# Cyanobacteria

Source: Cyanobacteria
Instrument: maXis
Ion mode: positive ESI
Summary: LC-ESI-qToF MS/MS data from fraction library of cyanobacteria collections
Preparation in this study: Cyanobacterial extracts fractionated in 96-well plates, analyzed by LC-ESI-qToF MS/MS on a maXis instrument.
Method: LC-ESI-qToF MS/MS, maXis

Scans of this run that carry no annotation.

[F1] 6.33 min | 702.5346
702.5331 999
699.4127 315
700.5159 299
685.5090 185
177.1144 178
470.1914 178
639.3994 165
699.1390 156
700.9663 156
315.2927 153

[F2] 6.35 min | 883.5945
883.5938 999
459.1446 62
881.5634 58
621.2748 57
195.1380 54
219.1373 50
410.0522 50
881.5174 49
560.6152 47
862.9106 47

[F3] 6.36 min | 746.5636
746.5601 999
729.5356 293
177.1114 274
133.0827 207
671.0729 143
405.0980 122
404.1532 120
482.2480 114
152.0686 110
284.1586 110

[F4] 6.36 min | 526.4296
509.4068 999
526.4294 857
510.4115 429
133.0871 380
507.3938 349
265.1725 308
403.2373 207
286.3098 204
315.3034 204
523.5913 204

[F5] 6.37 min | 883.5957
883.5950 999
703.5880 38
814.4432 38
567.2794 37
622.7591 36
432.0335 35
276.0448 34
685.5345 34
427.0467 33
815.5377 33

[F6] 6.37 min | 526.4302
526.4338 999
509.4013 508
510.4045 317
403.2357 248
133.0877 227
507.3922 216
221.1370 167
177.1115 163
327.1971 163
328.1975 152

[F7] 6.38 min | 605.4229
605.4221 999
227.0952 80
603.4157 75
154.1326 72
583.9146 72
603.3605 70
302.1937 65
475.1851 65
561.0772 65
586.3265 65

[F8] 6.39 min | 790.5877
790.5839 999
724.7665 258
788.4585 232
157.0967 195
773.5802 195
400.7038 192
371.0667 184
167.0377 181
315.2964 181
408.0509 181

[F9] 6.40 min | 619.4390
619.4388 999
617.4221 153
617.1083 5
616.4945 5

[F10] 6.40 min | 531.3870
531.3868 999
529.3698 198
308.7155 7
443.2330 6
501.7460 6
523.6978 6
391.2150 6
510.0093 6
528.2925 6
471.2106 5

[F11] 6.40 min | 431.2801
431.2801 999
329.1868 43
428.2678 42
133.0881 35
428.7660 29
429.2654 19
199.1227 15
362.2482 15
429.3198 14
340.7104 14

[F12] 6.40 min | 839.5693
839.5697 999
836.6158 16
835.6121 16
162.1025 14
434.1002 13
648.1082 13
555.2419 12
361.2830 11
724.4771 11
752.4370 10

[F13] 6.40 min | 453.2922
453.2929 999
450.7891 59
442.2961 41
351.6958 40
419.0887 37
443.2958 33
420.2693 32
430.4092 32
107.0488 30
451.3252 30

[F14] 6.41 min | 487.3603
487.3603 999
485.3464 219
453.2905 197
453.7859 102
147.1152 51
140.0848 50
359.2140 48
411.1693 46
153.0249 45
485.2903 44

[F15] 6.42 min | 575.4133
575.4141 999
573.3967 256

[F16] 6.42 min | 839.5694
839.5691 999
835.6152 18
837.5607 13
713.3348 12
837.6051 12
282.2896 11
704.3639 10
825.8077 10
141.1634 10
361.2715 9

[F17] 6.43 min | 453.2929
453.2917 999
442.2986 45
130.0555 37
352.2198 36
232.1223 34
351.2025 34
317.9275 32
442.7968 32
195.0490 31
133.0832 30

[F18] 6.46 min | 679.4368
679.4368 999
307.9570 95
677.4418 86
635.4016 79
470.4115 78
677.3406 78
349.0037 75
245.0385 72
606.3736 70
428.2769 69

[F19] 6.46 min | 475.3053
475.3055 999
473.3436 302
139.0831 279
338.1508 165
464.3276 144
108.0850 111
323.2262 103
450.7942 103
473.2934 101
211.1939 97

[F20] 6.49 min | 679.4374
679.4334 999
677.3556 119
636.4165 107
377.2411 90
123.0542 87
677.4454 86
202.0143 82
367.2424 82
645.2329 79
153.0814 76

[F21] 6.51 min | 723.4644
723.4630 999
374.0623 156
372.0658 96
721.4685 61
721.3867 56
720.1707 49
302.1243 46
714.4033 46
159.0408 45
716.1971 43

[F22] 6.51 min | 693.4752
693.4759 999
424.9062 19
572.3242 19
173.1318 18
177.0451 17
343.2128 17
613.1507 17
657.5203 17
278.1981 17
375.3033 17

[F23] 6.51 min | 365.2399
365.2389 999
194.0509 126
322.0867 120
362.7354 115
236.0583 89
362.2290 87
363.2296 71
102.0672 59
127.0289 59
155.0947 56

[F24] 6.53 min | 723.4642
723.4650 999
372.0656 160
721.4714 123
374.0624 122
719.4897 90
680.4381 89
165.1293 80
679.4350 78
721.5212 77
386.0750 73

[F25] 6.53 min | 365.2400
365.2389 999
362.7296 346
324.0882 236
196.0498 204
362.2294 160
322.0864 129
323.0891 126
222.1437 99
165.0501 96
279.1151 96

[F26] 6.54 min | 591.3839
591.3879 999
589.3967 297
547.3624 119
331.1606 110
516.6918 102
381.1401 95
165.0424 93
318.2114 93
484.0677 91
208.1220 89

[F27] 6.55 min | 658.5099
658.5082 999
641.4798 305
642.4847 126
133.0856 83
177.1113 61
655.4136 48
459.2814 44
271.2691 35
643.4882 33
597.4517 32

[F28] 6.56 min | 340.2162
340.2195 999
133.0933 91
131.0827 88
262.9021 83
318.2047 82
189.0473 78
214.8685 77
145.0083 75
252.1667 74
207.0696 70

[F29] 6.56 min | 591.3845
591.3835 999
589.3958 234
589.3443 109
109.8948 107
210.1136 99
329.2402 94
340.7249 86
278.9024 77
347.0063 76
549.2458 76

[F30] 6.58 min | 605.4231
605.4230 999
381.2915 29
603.3855 17
355.0679 16
258.2213 16
584.3855 15
537.2224 15
341.3166 14
597.3846 14
209.1338 13

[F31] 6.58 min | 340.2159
340.2180 999
161.0652 159
229.0638 106
311.6843 105
205.0981 99
318.7086 98
115.0808 96
262.0411 87
277.0928 81
228.8530 79

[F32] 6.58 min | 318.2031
318.2046 999
205.0892 183
277.0950 181
227.1028 155
233.0690 144
184.0729 116
280.1259 114
239.1857 105
282.1066 101
167.0864 99

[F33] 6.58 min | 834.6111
834.6123 999
380.8448 100
791.4393 89
430.0251 84
807.9860 80
826.3222 80
223.1266 78
117.0904 77
183.2167 77
133.0812 75

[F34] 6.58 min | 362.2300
362.2326 999
286.3094 98
271.1216 80
360.2999 77
360.3792 73
321.1156 67
233.0692 66
249.1210 51
270.2784 47
205.0896 46

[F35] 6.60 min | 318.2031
318.2057 999
205.0885 129
189.0425 119
277.0994 98
227.1023 94
233.0667 89
259.0808 87
97.1121 79
257.1031 75
183.0886 72

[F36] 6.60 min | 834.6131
834.6094 999
177.1113 143
818.5843 64
630.0559 59
709.4965 59
219.1253 56
766.5378 56
353.2302 55
630.3757 55
784.6901 55

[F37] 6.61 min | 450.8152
351.1970 999
442.3017 578
442.8027 538
133.0860 403
221.1341 344
232.1336 240
210.1135 206
301.2117 206
351.7017 200
419.2554 184

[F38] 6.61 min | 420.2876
329.1855 999
210.1163 743
166.0907 625
387.2503 534
420.2892 487
318.2002 473
177.1100 469
188.1035 426
194.0495 413
133.0863 352

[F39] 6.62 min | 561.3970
561.3962 999
519.4945 15
520.9985 12
557.2507 11
520.4898 10
206.1884 10
226.9523 10
528.5037 10
543.3427 10
553.6998 10

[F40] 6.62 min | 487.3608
487.3601 999
453.7950 72
453.2931 70
454.2954 47
485.3394 46
166.0513 39
145.0177 36
365.1441 34
485.4742 27
462.2812 26

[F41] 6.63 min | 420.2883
232.1277 999
144.0777 915
210.1181 883
387.2498 751
177.1112 723
329.1890 707
221.1395 687
166.0904 647
318.1945 616
420.2853 603

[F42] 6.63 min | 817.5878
817.5821 999
751.5208 747
752.5097 322
133.0864 256
271.2644 244
177.1108 224
353.2184 207
815.5080 207
635.3830 205
441.2698 199

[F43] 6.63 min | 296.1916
296.1934 999
205.0914 191
233.0694 119
183.0794 84
189.0411 65
277.1003 57
161.0613 51
175.0988 51
177.1087 51
153.0199 47

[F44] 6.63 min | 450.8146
351.1972 999
210.1147 758
443.3024 627
188.1031 601
144.0844 418
289.1656 418
377.2259 411
232.1272 398
155.1023 392
301.2256 392

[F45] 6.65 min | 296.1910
296.1932 999
277.0977 155
189.0388 141
183.0783 120
205.0934 108
139.0479 68
117.0383 65
202.0257 65
264.1718 65
225.9209 63

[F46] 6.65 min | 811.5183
811.5191 999
767.4650 101
809.4872 60
450.3000 54
706.7214 54
432.0208 51
685.5236 51
787.2233 51
221.1386 48
431.7685 48

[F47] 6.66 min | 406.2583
406.2569 999
133.0858 169
177.1125 165
307.1801 165
318.1922 162
384.2397 126
221.1364 113
307.6811 95
398.7709 87
365.1516 81

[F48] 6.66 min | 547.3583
547.3600 999
545.3658 149
431.2848 68
544.3173 66
351.2507 59
545.2324 57
545.3115 56
105.0688 55
455.6795 55
257.1223 54

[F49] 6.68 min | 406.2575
406.2580 999
307.1731 136
188.1007 92
133.0855 81
155.1015 80
249.1179 80
277.0916 70
177.1079 68
102.0668 65
166.0846 64

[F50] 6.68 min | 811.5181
811.5176 999
809.5531 165
767.4968 99
768.4749 68
767.4623 65
516.4113 59
751.5120 58
213.1216 56
270.3307 54
428.2687 53

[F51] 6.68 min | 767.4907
767.4922 999
765.5327 70
742.9186 57
723.4468 50
133.0887 40
217.0855 37
277.0952 37
707.4995 35
384.2392 32
239.1180 32

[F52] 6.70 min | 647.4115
647.4122 999
644.4721 98
643.4728 88
467.3462 70
201.0407 57
645.4914 42
446.0908 34
468.3463 32
645.4550 31
340.2193 31

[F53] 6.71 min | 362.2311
362.2309 999
233.0700 107
277.0905 105
249.1183 87
340.2154 80
360.3547 80
265.1756 79
286.3131 78
189.0458 75
174.0758 66

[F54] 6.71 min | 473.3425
473.3441 999
448.7466 72
133.0910 46
440.2503 44
351.1933 42
363.0857 42
107.0488 41
467.6917 41
407.7057 40
444.0838 40

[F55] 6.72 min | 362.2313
362.2314 999
360.3612 90
133.0873 79
340.2171 73
233.0698 67
277.0978 63
271.1339 58
189.0441 57
205.0839 42
226.0914 41

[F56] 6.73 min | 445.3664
443.3330 999
409.2662 323
144.0739 146
409.7637 128
427.3577 96
445.3718 95
232.1283 85
129.0716 79
275.2826 77
309.1981 76

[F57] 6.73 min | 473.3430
473.3444 999
373.2137 117
462.6779 85
188.0936 76
419.1903 73
451.2422 69
458.0831 69
206.1912 67
374.2245 67
447.2390 67

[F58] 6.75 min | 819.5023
751.5145 999
752.5220 565
133.0856 240
753.5280 230
270.3135 156
815.5131 154
817.5838 148
635.3633 140
251.1987 123
817.4720 121

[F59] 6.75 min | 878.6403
878.6433 999
847.2380 337
425.9943 331
133.0888 290
321.1650 285
172.9591 279
177.0981 279
618.2969 279
829.0710 279
669.0482 267

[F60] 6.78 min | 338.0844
338.0810 999
233.0703 675
302.1069 633
140.0244 500
318.2066 463
189.0437 438
118.0634 371
177.0426 355
321.1314 355
286.1112 330
